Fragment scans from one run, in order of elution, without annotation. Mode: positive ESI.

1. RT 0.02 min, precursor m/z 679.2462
181.080|7 306.871|6 335.227|7 337.103|83 338.107|17 339.115|7 344.153|4 353.032|6 353.073|6 365.134|100 365.273|7 366.138|46 367.127|9 385.147|7 435.815|6 465.074|6 559.888|5

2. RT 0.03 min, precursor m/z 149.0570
103.056|7 105.034|31 107.085|6 110.971|6 114.024|7 115.079|7 119.002|7 122.023|7 131.052|9 131.084|6 132.005|5 149.059|100

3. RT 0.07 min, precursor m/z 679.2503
229.077|4 237.083|3 244.003|4 245.106|3 261.929|3 290.003|3 304.928|3 305.942|3 337.105|53 338.109|11 355.105|3 365.134|100 366.140|20 367.137|4 423.191|3 442.314|3 592.620|3

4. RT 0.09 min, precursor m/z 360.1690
105.033|42 106.036|10 107.039|3 163.074|100 164.079|16 205.098|3 240.904|3 280.087|3 319.672|3 327.220|4 328.945|4 343.159|3 360.169|4

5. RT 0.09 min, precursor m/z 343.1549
104.945|4 105.033|60 106.036|13 145.066|4 149.056|4 163.074|100 164.078|25 165.078|3 179.106|4 188.889|4 242.941|4 262.099|4 283.147|5 285.277|4 286.119|4 311.212|4 311.240|4

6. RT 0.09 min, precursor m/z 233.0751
111.044|10 140.984|11 160.983|7 173.083|7 174.990|10 177.052|9 177.092|9 186.948|10 187.131|9 190.930|7 202.125|9 212.965|10 214.202|10 215.017|9 217.107|14 218.066|11 231.154|8 233.078|100

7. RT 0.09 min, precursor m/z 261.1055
162.006|6 163.065|7 164.998|7 211.009|4 214.002|5 225.110|6 227.163|5 228.015|7 243.158|11 259.097|9 261.109|100

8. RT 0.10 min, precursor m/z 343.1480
105.033|31 163.074|100 164.076|15

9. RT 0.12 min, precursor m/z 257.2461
90.987|8 117.092|13 135.084|9 142.952|8 163.077|22 164.080|8 172.148|8 183.922|8 199.097|8 203.931|8 209.066|11 225.146|13 231.073|9 231.921|8 238.226|14 239.121|17 253.028|8 257.246|100

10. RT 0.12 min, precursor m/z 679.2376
163.074|8 233.081|4 337.103|60 337.276|5 337.367|4 338.110|7 340.108|4 365.133|100 366.136|22 367.042|4 367.148|10 374.957|5 386.416|4 541.261|4 563.506|5

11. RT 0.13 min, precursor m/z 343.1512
80.875|5 105.032|50 106.036|6 147.108|5 148.988|4 163.074|100 164.076|13 199.968|5 247.093|7 253.133|4 255.053|4 281.136|4 287.014|4 309.213|5

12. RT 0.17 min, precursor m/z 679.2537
243.095|4 333.163|3 337.104|33 337.184|4 338.106|16 340.121|3 350.858|4 365.135|100 365.197|4 365.243|4 366.139|25 367.144|4 371.953|3 401.358|4 585.666|4 608.140|4 612.452|4 640.612|4

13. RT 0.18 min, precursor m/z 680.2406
113.981|5 114.100|7 163.080|5 313.204|5 337.052|7 337.103|90 338.102|16 339.103|8 362.126|8 365.135|100 366.141|26 367.142|20 370.957|6 432.877|5 452.786|5 517.074|6 651.552|6 660.949|6

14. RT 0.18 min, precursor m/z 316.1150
94.077|7 105.033|32 111.052|7 145.102|5 149.058|100 150.064|24 151.060|5 197.013|5 227.017|4 227.886|4 265.179|6 267.074|5 268.061|4 275.089|5 278.217|4 281.133|5 289.086|5 296.091|5

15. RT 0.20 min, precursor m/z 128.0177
97.991|5 99.045|6 100.935|5 104.984|5 106.011|8 107.045|5 109.920|6 110.008|100 110.974|15 111.009|33 111.075|7 112.007|13 112.073|6 117.035|7 124.065|6 128.019|86

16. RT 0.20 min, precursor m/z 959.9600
336.831|6 363.034|6 386.979|6 422.075|8 444.855|6 563.535|6 601.466|6 644.043|7 670.088|6 795.955|7 797.734|7 802.295|6 811.279|6 830.452|6 844.277|6 858.833|6 893.921|6 959.967|100

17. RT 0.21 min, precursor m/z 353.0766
158.932|5 198.938|5 199.940|6 208.026|5 216.016|6 232.927|8 234.957|6 242.817|5 257.973|9 275.102|6 280.021|6 285.937|6 287.978|6 292.027|6 305.945|6 308.936|6 351.151|8 353.077|100

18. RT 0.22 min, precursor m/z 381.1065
133.097|3 149.066|4 155.032|3 170.072|4 178.983|4 201.046|4 203.052|100 204.056|7 210.991|5 244.080|5 261.016|4 270.090|5 290.085|4 293.055|3 308.081|7 316.034|4 323.085|5 381.107|68

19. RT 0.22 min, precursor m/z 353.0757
98.972|17 129.005|10 203.049|18 220.032|8 226.038|13 228.018|9 248.062|11 249.045|10 265.025|14 267.051|10 272.071|8 281.065|8 283.033|14 302.060|15 305.195|8 308.086|13 351.198|13 353.079|100

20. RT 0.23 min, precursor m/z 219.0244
110.975|10 119.015|3 125.984|5 128.038|3 128.985|5 144.014|5 156.029|3 170.029|3 177.053|3 182.033|3 187.019|3 198.057|3 200.043|16 201.055|4 209.051|6 210.102|3 214.913|3 219.025|100

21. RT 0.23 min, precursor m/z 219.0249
98.973|2 115.086|1 143.043|1 156.016|1 158.993|1 161.027|1 162.044|1 182.036|1 191.038|4 191.073|1 193.021|1 199.985|1 200.043|10 203.057|2 208.072|1 209.049|3 209.126|1 219.026|100

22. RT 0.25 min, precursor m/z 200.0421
98.972|14 113.007|9 139.059|10 145.047|15 155.023|12 161.024|13 163.059|19 170.039|11 180.087|18 181.056|13 182.038|16 183.054|12 189.047|10 191.035|42 192.063|12 198.084|100 198.126|15 200.042|94

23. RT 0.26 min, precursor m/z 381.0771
198.083|5 200.042|3 203.052|100 204.055|13 290.072|4 381.080|42

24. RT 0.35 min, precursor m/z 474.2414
130.049|28 131.047|5 132.101|100 133.104|14 134.044|11 156.076|6 157.002|5 163.074|26 164.074|8 216.069|5 269.137|5 287.058|5 323.077|5 325.109|9 335.082|5 343.149|6 454.163|6 472.111|5

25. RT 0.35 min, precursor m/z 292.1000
111.019|8 114.056|8 118.082|8 130.048|100 131.053|22 132.103|14 132.140|8 133.106|13 134.058|8 145.049|14 157.012|8 163.066|12 199.098|8 200.046|8 233.980|8 254.111|8 276.145|53 290.209|8

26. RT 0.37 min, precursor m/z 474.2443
105.033|9 130.050|25 132.102|100 133.104|8 147.063|4 148.087|5 157.089|5 163.075|26 206.016|5 240.210|5 245.048|5 307.199|5 311.191|4 325.110|7 343.151|7 349.065|5 387.163|5 411.155|5

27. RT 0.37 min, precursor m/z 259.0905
90.924|3 130.049|100 131.051|23 132.101|66 133.102|5 192.999|3 204.128|4 240.120|4 241.076|6 257.245|12 259.093|4

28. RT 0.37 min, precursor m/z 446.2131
105.034|6 106.051|14 131.084|7 132.100|100 133.104|8 134.016|7 139.052|6 145.050|6 149.056|6 167.073|6 182.076|7 203.055|11 238.982|6 268.100|6 287.051|7 315.110|12 374.115|6 435.529|7

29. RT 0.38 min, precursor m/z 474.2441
105.034|6 115.039|3 130.050|14 132.102|100 133.105|11 145.049|4 163.074|34 164.077|13 182.078|5 289.087|4 325.104|3 337.112|3 343.151|6

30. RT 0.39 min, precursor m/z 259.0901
114.054|6 119.126|4 122.027|4 130.049|100 131.051|18 132.101|84 133.092|4 133.108|4 149.097|4 163.070|5 166.080|4 181.075|4 196.174|4 204.130|4 223.133|4 241.081|8 257.096|6 257.246|10

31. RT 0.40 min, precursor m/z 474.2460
105.031|12 130.049|12 130.095|7 132.101|100 133.057|7 133.108|14 145.049|14 158.999|7 163.074|48 164.077|16 191.004|7 213.095|8 233.105|9 244.080|9 286.102|8 331.956|9 343.155|9 348.119|9

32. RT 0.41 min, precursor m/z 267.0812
97.031|11 105.025|9 111.054|9 130.050|17 133.109|9 136.062|100 137.064|15 139.048|21 167.058|9 184.073|9 205.089|9 211.020|8 231.070|8 249.031|8 252.118|9 265.112|11 265.254|8 267.085|23

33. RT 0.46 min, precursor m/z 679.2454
150.070|6 164.086|6 253.123|6 253.981|7 254.955|6 267.077|7 269.101|5 315.160|5 316.134|5 337.103|42 338.104|11 345.142|5 365.135|100 366.136|23 381.142|6 405.068|6 413.153|6 635.760|8

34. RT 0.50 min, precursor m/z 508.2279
92.061|9 120.081|61 121.084|12 140.034|9 149.054|12 151.038|7 159.071|8 163.074|18 166.086|100 167.084|9 195.076|7 327.004|7 329.086|7 335.023|7 337.105|9 344.031|8 395.085|7 399.166|8

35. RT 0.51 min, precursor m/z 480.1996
103.053|16 120.080|58 136.077|8 139.051|8 145.047|7 149.059|9 166.086|100 167.089|22 235.116|7 273.045|7 330.082|8 331.083|7 367.080|9 382.078|7 425.899|10 463.545|9 464.200|8 478.534|8

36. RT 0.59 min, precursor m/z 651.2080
226.062|8 286.041|7 304.941|7 307.162|6 325.114|6 337.102|100 338.105|29 339.119|13 343.991|7 355.974|7 365.129|5 378.976|8 419.416|8 506.124|6

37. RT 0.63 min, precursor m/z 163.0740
93.071|4 103.054|12 105.032|22 106.036|9 118.059|4 120.080|100 127.042|4 127.076|4 130.046|4 131.048|4 133.081|3 139.036|4 140.041|4 149.058|9 158.062|3 161.041|4 163.075|71

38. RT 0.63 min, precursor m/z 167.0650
103.054|19 120.080|100 121.083|11 131.048|4 149.058|5 167.067|4

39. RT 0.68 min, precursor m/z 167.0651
93.058|4 98.074|4 102.045|4 103.053|21 105.013|4 105.972|4 118.063|4 120.080|100 121.084|14 123.051|5 131.047|4 133.072|5 134.039|4 147.087|4 149.057|6 155.082|4 165.051|5 167.067|30

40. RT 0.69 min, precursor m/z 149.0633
105.032|16 106.037|7 107.072|11 108.076|5 117.022|8 127.014|7 128.022|14 128.987|6 132.000|10 133.044|8 138.987|7 139.052|7 146.964|7 147.058|7 147.111|7 149.060|100

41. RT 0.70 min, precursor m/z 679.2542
149.061|4 169.037|4 211.075|5 325.023|4 337.102|42 337.148|5 338.108|14 341.238|4 365.134|100 366.071|4 366.141|23 367.135|7 367.202|4 383.237|4 505.891|4 535.094|4 564.687|5 676.309|5

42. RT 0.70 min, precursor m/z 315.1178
105.031|30 107.037|6 116.030|6 125.052|4 148.998|5 149.059|100 150.062|15 151.070|6 151.956|5 177.086|6 182.957|6 195.034|5 226.065|4 245.028|5 267.011|4 267.138|5 275.997|4 297.121|5

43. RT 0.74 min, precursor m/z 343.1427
105.032|57 106.037|8 148.993|4 163.074|100 164.079|14 165.092|4 185.075|4 200.165|5 211.083|4 213.043|5 229.013|5 261.083|4 279.017|4 287.047|4 321.042|5 321.096|5 341.115|5 341.198|5

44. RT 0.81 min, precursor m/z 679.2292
109.991|6 120.059|6 170.018|6 211.974|5 217.096|6 303.063|5 337.103|71 338.110|13 340.110|7 343.177|5 365.134|100 366.138|42 367.147|9 408.889|5 444.059|7 533.018|6 547.235|7 640.285|8

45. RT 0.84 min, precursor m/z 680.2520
337.101|49 338.107|14 365.135|100 366.139|19 367.144|4

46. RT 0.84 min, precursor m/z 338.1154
105.035|62 127.037|51 127.082|47 137.027|56 164.118|58 179.018|56 182.050|58 195.065|58 197.022|51 221.074|53 226.158|98 235.055|62 243.962|56 247.046|100 249.159|64 252.052|53 261.061|56 307.140|49

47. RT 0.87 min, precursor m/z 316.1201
105.032|29 129.089|7 149.059|100 150.062|24 159.099|7 185.078|6 191.035|6 199.058|6 201.061|8 201.114|6 205.124|8 216.054|7 218.064|6 223.018|6 227.032|6 260.063|7 263.253|6 282.064|6

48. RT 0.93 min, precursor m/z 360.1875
105.032|51 137.025|5 137.055|5 162.107|4 163.074|100 164.078|25 178.054|5 203.058|5 218.060|5 225.068|5 226.068|4 231.015|5 247.940|4 255.063|5 280.087|6 303.104|4 317.217|4 319.068|5

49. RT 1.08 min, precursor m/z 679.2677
188.114|4 206.051|4 225.934|4 318.953|4 336.962|4 337.102|78 338.106|21 365.136|100 366.137|33 367.144|7 475.113|4 585.176|5 635.901|4

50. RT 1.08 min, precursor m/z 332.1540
105.032|46 116.011|7 116.071|7 148.918|8 149.059|100 150.062|21 151.058|6 158.916|7 159.096|8 184.921|7 185.971|6 188.892|7 224.034|8 259.041|7 279.160|6 295.100|6 302.668|7 309.891|7

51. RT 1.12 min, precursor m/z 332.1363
105.031|20 110.068|6 148.923|7 149.058|100 150.061|22 172.080|6 188.068|5 211.164|6 224.097|5 224.129|8 234.973|6 248.084|6 292.044|6 293.119|6 315.149|8

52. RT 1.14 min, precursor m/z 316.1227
101.015|5 105.032|34 106.037|6 113.056|5 117.086|6 145.013|5 149.058|100 150.064|33 151.063|5 158.027|6 169.016|6 186.017|6 223.083|7 230.070|7 231.052|6 237.068|6 287.115|5 292.065|5

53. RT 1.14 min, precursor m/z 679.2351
188.073|5 271.985|6 295.100|5 321.381|6 330.971|5 335.005|5 337.103|75 338.104|8 364.779|5 365.134|100 366.140|21 367.133|9 367.168|6 369.118|8 421.973|6 446.257|5 493.228|6 537.701|6

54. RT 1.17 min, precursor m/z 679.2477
167.068|7 176.978|6 177.100|6 210.004|6 337.102|63 337.166|6 338.110|16 338.179|5 343.151|6 344.153|5 365.134|100 366.139|30 369.108|9 410.148|5 427.147|5 439.238|6 451.079|6 522.241|5

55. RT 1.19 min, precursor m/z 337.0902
117.069|21 118.065|57 142.067|23 144.081|22 146.067|33 163.078|20 166.011|20 188.070|97 189.071|40 204.990|21 205.094|100 206.097|24 215.024|20 216.051|21 234.080|23 245.090|26 257.247|21 335.182|32

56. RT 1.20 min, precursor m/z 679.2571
163.075|4 203.997|5 230.116|5 332.909|5 333.047|5 337.105|67 338.108|17 365.134|100 366.137|32 369.112|6 369.679|6 369.988|4 370.118|5 380.006|4 384.998|4 462.047|5 470.509|6 607.630|4

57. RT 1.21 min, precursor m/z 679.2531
82.087|6 110.076|6 188.070|5 198.050|6 229.112|5 301.000|5 303.000|7 337.101|65 338.103|16 344.732|5 365.136|100 366.139|30 367.130|5 412.063|6 481.047|7 529.389|5 548.059|6 629.809|5

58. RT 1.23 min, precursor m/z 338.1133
116.064|44 118.066|60 125.066|48 130.066|34 142.065|39 146.061|58 147.068|35 151.034|42 188.068|68 205.095|100 207.101|40 209.080|39 246.084|39 257.989|39 282.051|39 294.097|35 296.937|39 321.324|37

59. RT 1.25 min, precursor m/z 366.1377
118.063|10 146.060|11 158.015|10 167.071|11 174.097|14 188.067|28 193.164|13 205.095|18 224.067|13 234.074|11 236.065|12 243.041|11 243.106|11 269.013|12 274.028|10 283.197|12 321.185|12 366.139|100

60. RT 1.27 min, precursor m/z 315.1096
105.034|36 106.034|5 107.036|9 149.059|100 150.063|27 157.083|21 158.087|5 158.913|5 163.081|6 165.123|5 170.882|5 187.122|6 244.089|6 274.064|6 277.091|5 280.943|6 309.062|5 315.107|6

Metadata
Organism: Homo sapiens
MS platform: maXis
Material: skin swab
Data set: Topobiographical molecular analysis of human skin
